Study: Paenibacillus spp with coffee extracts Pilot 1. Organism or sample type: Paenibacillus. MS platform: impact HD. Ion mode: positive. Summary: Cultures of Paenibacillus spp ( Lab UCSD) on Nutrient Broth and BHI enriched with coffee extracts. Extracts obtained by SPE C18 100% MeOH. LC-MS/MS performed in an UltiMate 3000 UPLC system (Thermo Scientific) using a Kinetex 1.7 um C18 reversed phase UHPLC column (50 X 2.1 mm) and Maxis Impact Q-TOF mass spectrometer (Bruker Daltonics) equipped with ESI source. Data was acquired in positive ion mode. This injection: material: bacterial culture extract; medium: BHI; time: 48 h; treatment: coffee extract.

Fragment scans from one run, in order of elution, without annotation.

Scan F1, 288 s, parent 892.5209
**Vs [above 60% of base peak]** 892.520
**M [5-25%]** 383.220 745.448
**W [below 5%]** 70.026 86.060 155.054 182.092 229.135 245.110 252.118 286.164 295.186 320.147 321.149 325.198 326.201 360.179 384.224 428.206 439.289 545.368 627.356 628.354 746.452 747.454 874.503 889.498 890.485

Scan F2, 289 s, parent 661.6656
**Vs [above 60% of base peak]** 244.112 341.171
**M [5-25%]** 110.038 120.052 147.050 227.088 245.112 266.106 269.090 278.130 296.148 342.175 363.166 367.223 380.167 395.219 397.158 471.239 485.238 526.262 534.264 623.816 624.312
**W [below 5%]** 70.025 86.061 129.073 183.124 226.100 302.137 343.173 351.190 391.169 533.763 573.306 632.822 659.350

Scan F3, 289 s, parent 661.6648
**Vs [above 60% of base peak]** 341.171
**S [25-60%]** 244.112
**M [5-25%]** 70.026 104.019 120.049 121.052 129.072 147.048 183.126 195.090 227.083 235.098 245.114 269.090 278.134 296.149 324.141 342.172 363.170 380.159 395.219 397.155 471.746 485.232 485.739 488.245 489.233 526.264 573.309 623.808 624.311 633.331
**W [below 5%]** 86.060 199.086 229.137 367.226

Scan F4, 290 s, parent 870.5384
**Vs [above 60% of base peak]** 320.148 325.199 438.289
**M [5-25%]** 70.026 86.060 155.056 223.086 297.203 321.151 326.201 410.300 428.207 433.240 434.243 439.292 551.378 552.384
**W [below 5%]** 120.049 211.124 229.135 243.122 244.118 302.133 345.175 440.302

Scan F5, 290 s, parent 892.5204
**Vs [above 60% of base peak]** 892.521
**S [25-60%]** 383.221
**M [5-25%]** 155.055 183.128 195.065 217.102 229.134 235.125 245.109 263.120 286.164 320.152 348.217 384.218 428.211 461.305 574.399 627.349 628.358 745.448 746.441 889.480
**W [below 5%]** 70.025 120.048 179.131 182.092 197.110 230.097 295.188 314.156 331.161 360.184 438.285 462.313 543.261 747.444

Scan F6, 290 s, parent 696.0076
**Vs [above 60% of base peak]** 428.207
**S [25-60%]** 331.148
**M [5-25%]** 116.039 120.050 126.024 129.071 183.125 195.090 212.118 216.077 221.082 226.097 230.095 245.107 266.113 278.132 285.087 295.165 296.148 323.157 332.149 341.172 363.168 377.211 380.273 388.659 395.221 413.151 429.212 455.258 526.262 542.269 573.312 631.809 632.309 640.812

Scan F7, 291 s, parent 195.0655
**Vs [above 60% of base peak]** 138.037
**S [25-60%]** 108.035 110.039 151.096
**M [5-25%]** 83.023 107.027 109.042 123.012 135.063 136.070 150.088 193.148 195.065
**W [below 5%]** 95.026 109.007 139.041 149.080 152.100

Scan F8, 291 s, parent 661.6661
**Vs [above 60% of base peak]** 244.111 341.171
**M [5-25%]** 70.025 110.038 120.050 129.073 130.021 147.048 217.113 229.135 235.100 245.110 269.089 278.135 296.147 342.173 367.223 377.210 380.162 380.666 395.220 397.159 485.234 486.242 526.265 533.764 573.305 623.810 624.310
**W [below 5%]** 199.086 203.083 226.100 227.096 268.149 280.153 363.171

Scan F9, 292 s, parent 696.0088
**Vs [above 60% of base peak]** 428.207
**S [25-60%]** 226.097 323.158 331.151 429.209
**M [5-25%]** 70.025 116.039 120.051 183.127 195.068 195.090 212.121 217.112 229.135 230.094 234.090 269.090 278.134 296.148 341.171 363.166 395.217 411.181 485.237 493.230 493.738 526.265 542.259 573.311 631.802 641.327 681.342 681.841 682.348 690.351 690.855

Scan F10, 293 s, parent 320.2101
**Vs [above 60% of base peak]** 120.050
**M [5-25%]** 121.053 166.061
**W [below 5%]** 103.020 129.072 131.021 209.142

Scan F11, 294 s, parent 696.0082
**Vs [above 60% of base peak]** 428.207
**S [25-60%]** 331.149
**M [5-25%]** 110.038 120.048 156.050 195.092 212.120 216.077 217.061 217.110 226.100 234.089 269.089 278.137 296.146 314.121 317.194 323.162 341.171 363.176 377.207 395.221 396.226 397.158 414.161 429.210 479.225 493.232 493.738 494.243 526.270 542.258 573.320 631.804 673.346 690.344

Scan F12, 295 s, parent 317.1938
**Vs [above 60% of base peak]** 120.049
**M [5-25%]** 70.025 84.044 107.015 109.067 110.039 121.053 129.074 166.062 256.947 272.117 317.193
**W [below 5%]** 98.941 103.018 131.019 213.066 231.107

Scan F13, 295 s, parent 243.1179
**Vs [above 60% of base peak]** 98.941
**S [25-60%]** 116.954
**M [5-25%]** 70.026 108.037 110.038 117.955 120.050 121.046 124.058 134.968 150.087 152.981 154.049 172.088 197.084 198.095 199.099 200.102 241.151
**W [below 5%]** 97.041 100.940 102.937 103.022 131.056 135.064 144.054 148.068 149.083 153.038 156.049 163.098 176.982

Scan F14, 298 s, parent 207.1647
**Vs [above 60% of base peak]** 121.045 165.113
**S [25-60%]** 122.053 149.080 164.105 207.164
**M [5-25%]** 123.061 125.078 150.088 163.099 166.117 192.140
**W [below 5%]** 70.025 94.030 95.027 107.027 108.036 135.062 148.084 151.096 177.113

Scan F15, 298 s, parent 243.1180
**Vs [above 60% of base peak]** 98.941
**S [25-60%]** 116.954
**M [5-25%]** 108.035 110.039 120.050 124.056 134.969 150.087 154.048 197.084 198.092 199.102 241.153
**W [below 5%]** 70.024 99.944 102.934 121.049 152.982 170.070 172.088 226.128

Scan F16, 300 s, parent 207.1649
**Vs [above 60% of base peak]** 165.113
**S [25-60%]** 121.045 122.053 164.106 207.165
**M [5-25%]** 70.027 123.060 125.076 149.080 150.087 166.114 192.139
**W [below 5%]** 94.031 109.043 118.033 146.030 148.083 191.129

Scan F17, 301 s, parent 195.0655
**Vs [above 60% of base peak]** 138.038
**S [25-60%]** 195.065
**M [5-25%]** 83.024 110.039 123.012 139.040
**W [below 5%]** 109.007

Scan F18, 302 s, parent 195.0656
**Vs [above 60% of base peak]** 138.037
**S [25-60%]** 195.065
**M [5-25%]** 83.024 110.039 123.012
**W [below 5%]** 109.008 139.040

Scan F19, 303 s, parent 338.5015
**Vs [above 60% of base peak]** 110.039
**S [25-60%]** 70.026 130.055 244.148
**M [5-25%]** 83.022 84.044 93.009 102.023 104.960 110.062 116.037 116.955 120.051 129.073 139.059 147.087 155.072 168.088 184.082 184.150 203.091 205.073 214.114 217.115 226.135 229.134 231.106 240.110 245.149 248.130 256.946 266.143 277.085 292.970 293.979 301.150

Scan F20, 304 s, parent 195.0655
**Vs [above 60% of base peak]** 138.037
**S [25-60%]** 110.039
**M [5-25%]** 83.024 109.007 123.012 195.066
**W [below 5%]** 139.040

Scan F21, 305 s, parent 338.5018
**Vs [above 60% of base peak]** 110.038
**S [25-60%]** 129.073 244.148
**M [5-25%]** 70.025 84.044 116.038 120.051 130.056 130.972 139.095 147.085 181.110 195.062 217.113 225.124 229.139 240.118 248.134 256.947 266.145 274.139 279.146
**W [below 5%]** 96.048 138.034 161.079 184.087 209.108 214.096 218.117 231.106 236.162 277.169 292.972 296.144 313.174 336.182

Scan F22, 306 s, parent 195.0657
**Vs [above 60% of base peak]** 138.038
**S [25-60%]** 110.039
**M [5-25%]** 83.023 123.012 195.065
**W [below 5%]** 109.008 139.041

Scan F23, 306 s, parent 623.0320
**Vs [above 60% of base peak]** 540.004 623.031
**S [25-60%]** 477.984 558.015
**M [5-25%]** 289.928 331.942 351.949 393.961 395.957 413.969 415.966 455.982 457.977 475.988 541.006
**W [below 5%]** 125.961 245.920 269.922 287.933 290.914 291.924 311.936 329.949 333.938 352.935 353.945 373.956 478.979 559.017

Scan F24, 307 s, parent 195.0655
**Vs [above 60% of base peak]** 138.038
**M [5-25%]** 83.024 110.039 123.012 195.065
**W [below 5%]** 109.007 139.041

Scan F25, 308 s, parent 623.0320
**Vs [above 60% of base peak]** 540.003 623.031
**S [25-60%]** 477.985 558.013
**M [5-25%]** 289.929 290.914 329.946 331.942 351.949 353.945 373.956 393.962 413.970 415.965 455.982 457.980 475.989 541.007
**W [below 5%]** 125.962 269.921 274.917 287.934 291.925 311.936 349.955 352.935 395.959 478.980 559.016

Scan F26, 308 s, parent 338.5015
**Vs [above 60% of base peak]** 110.039
**S [25-60%]** 70.027 129.072 244.147
**M [5-25%]** 83.023 84.043 104.961 116.038 120.048 123.024 129.035 130.059 138.036 147.087 151.047 155.065 161.075 181.111 184.088 217.115 225.122 226.107 226.136 233.121 235.111 235.148 249.120 256.944 266.143 274.953 292.972 313.173
**W [below 5%]** 179.085 203.075 229.133 237.122

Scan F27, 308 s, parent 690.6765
**Vs [above 60% of base peak]** 428.208
**S [25-60%]** 226.100 323.159 331.148 380.158 429.210
**M [5-25%]** 101.038 120.050 195.090 212.118 216.079 229.135 269.091 278.134 296.143 314.126 324.169 332.148 341.169 367.222 377.209 395.219 397.158 411.179 485.237 485.739 526.268 533.765 624.311 631.273 632.815 673.339 673.845 682.351 682.850 687.407

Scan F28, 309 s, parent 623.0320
**Vs [above 60% of base peak]** 540.003 623.032
**S [25-60%]** 477.985 558.015
**M [5-25%]** 289.928 331.942 351.948 353.945 373.952 393.962 395.961 413.968 415.965 455.981 457.976 475.988 541.008
**W [below 5%]** 125.960 269.919 274.918 287.933 290.913 291.924 309.940 311.937 329.946 333.937 352.935 478.981 559.017

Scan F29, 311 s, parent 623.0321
**Vs [above 60% of base peak]** 540.004 623.032
**S [25-60%]** 475.989 477.985 558.014
**M [5-25%]** 125.961 289.928 329.947 331.943 351.949 393.962 413.969 415.964 455.983 457.979 541.007
**W [below 5%]** 245.919 269.921 274.917 287.933 290.912 291.925 309.936 311.935 333.936 352.933 353.946 373.953 391.967 395.958 411.973 478.978 559.018 602.022

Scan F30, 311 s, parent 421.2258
**Vs [above 60% of base peak]** 146.954 321.131 421.226
**S [25-60%]** 221.035
**M [5-25%]** 110.037 129.072 141.059 203.022 322.135 419.176
**W [below 5%]** 84.043 86.062 116.039 136.049 164.966 176.046 195.068 209.142 222.037 359.193

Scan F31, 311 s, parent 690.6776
**Vs [above 60% of base peak]** 428.207
**S [25-60%]** 323.159 331.150 429.208 687.414
**M [5-25%]** 104.018 120.050 133.059 195.090 212.119 226.098 229.137 234.090 235.102 269.090 278.134 296.145 314.124 363.168 367.225 380.162 395.221 397.158 447.255 485.236 526.265 527.273 573.312 575.282 633.317 673.348 682.354 682.848 687.084 687.754 688.410

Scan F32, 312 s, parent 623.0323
**Vs [above 60% of base peak]** 540.004 623.032
**S [25-60%]** 477.985 558.015
**M [5-25%]** 125.963 269.922 287.934 289.929 291.926 329.947 331.942 351.950 353.945 393.963 413.971 415.967 455.982 457.979 475.989 541.007
**W [below 5%]** 245.920 274.920 288.918 290.915 309.940 311.933 333.937 352.935 371.962 373.956 391.968 395.958 411.975 478.984

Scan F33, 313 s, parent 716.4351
**Vs [above 60% of base peak]** 716.435
**M [5-25%]** 133.057 144.051 166.066 177.088 188.080 686.748
**W [below 5%]** 89.024 102.035 146.065 195.066 210.098 221.118 232.111 244.113 254.126 287.134 289.147 323.159 331.162 333.173 421.229 428.209 485.269 603.333 672.064 672.401 672.740 687.080 687.417 687.742 701.413 713.424 714.427 714.797

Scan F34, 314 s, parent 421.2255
**Vs [above 60% of base peak]** 146.956 321.131 421.224
**S [25-60%]** 221.035
**M [5-25%]** 70.027 122.041 129.071 130.971 140.054 141.061 203.022 222.037 225.125 231.106 244.110 244.154 322.138 419.304
**W [below 5%]** 136.051

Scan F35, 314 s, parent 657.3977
**Vs [above 60% of base peak]** 657.396
**M [5-25%]** 89.024 144.049 177.089 244.112 341.170 628.039 628.380 655.278
**W [below 5%]** 110.036 124.049 129.071 133.056 147.046 155.063 166.064 188.082 195.067 221.117 232.110 245.096 254.130 269.091 278.137 342.176 349.170 377.209 397.156 397.220 427.249 489.230 525.279 551.309 628.708 655.380 655.718

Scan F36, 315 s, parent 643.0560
**Vs [above 60% of base peak]** 643.056
**M [5-25%]** 133.058 144.049 177.090 217.103 226.101 314.158 331.151 363.168 428.208
**W [below 5%]** 89.023 104.021 120.050 129.073 166.066 188.080 195.088 198.101 210.096 211.124 229.136 232.106 244.111 266.110 269.087 314.124 323.161 377.211 395.221 468.244 472.229 500.236 573.318 607.828 613.707 617.329

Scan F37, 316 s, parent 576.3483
**Vs [above 60% of base peak]** 183.125 211.123 223.135 251.134
**S [25-60%]** 110.039 178.111 326.195
**M [5-25%]** 86.060 116.038 138.038 155.059 184.129 206.108 212.129 224.138 229.137 234.105 235.103 252.135 314.160 327.197 439.287 461.283 576.342
**W [below 5%]** 70.026 84.044 133.057 177.086 179.112 195.065 213.129 217.100 230.141 301.130 433.285 440.294

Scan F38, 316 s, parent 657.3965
**Vs [above 60% of base peak]** 657.396
**S [25-60%]** 341.170
**M [5-25%]** 120.050 133.056 144.049 177.088 244.112 245.101 278.137 380.160 613.373 628.380 655.275 655.366
**W [below 5%]** 70.025 89.023 147.050 167.094 181.076 183.130 195.093 227.085 229.134 279.137 289.141 342.169 363.171 395.225 485.248 485.726 489.227 499.241 613.710 623.810 628.043 628.724

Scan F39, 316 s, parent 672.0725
**Vs [above 60% of base peak]** 672.072
**M [5-25%]** 120.050 133.057 144.048 166.065 177.089 195.066 229.134 244.112 473.270 628.053 669.366 670.356
**W [below 5%]** 89.023 188.079 217.107 221.120 233.116 341.177 342.171 471.260 474.273 519.254 613.374 642.711 643.049 643.725

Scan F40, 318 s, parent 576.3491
**Vs [above 60% of base peak]** 183.126 211.124 223.136 251.132
**S [25-60%]** 110.039 301.128 326.194
**M [5-25%]** 70.025 111.042 116.039 120.050 138.038 178.110 184.129 195.065 206.108 212.126 224.137 229.137 234.108 252.134 302.129 314.159 327.200 461.289
**W [below 5%]** 84.046 139.039 155.062 217.105 226.134 235.094 245.109 324.219 330.185 439.282 462.284
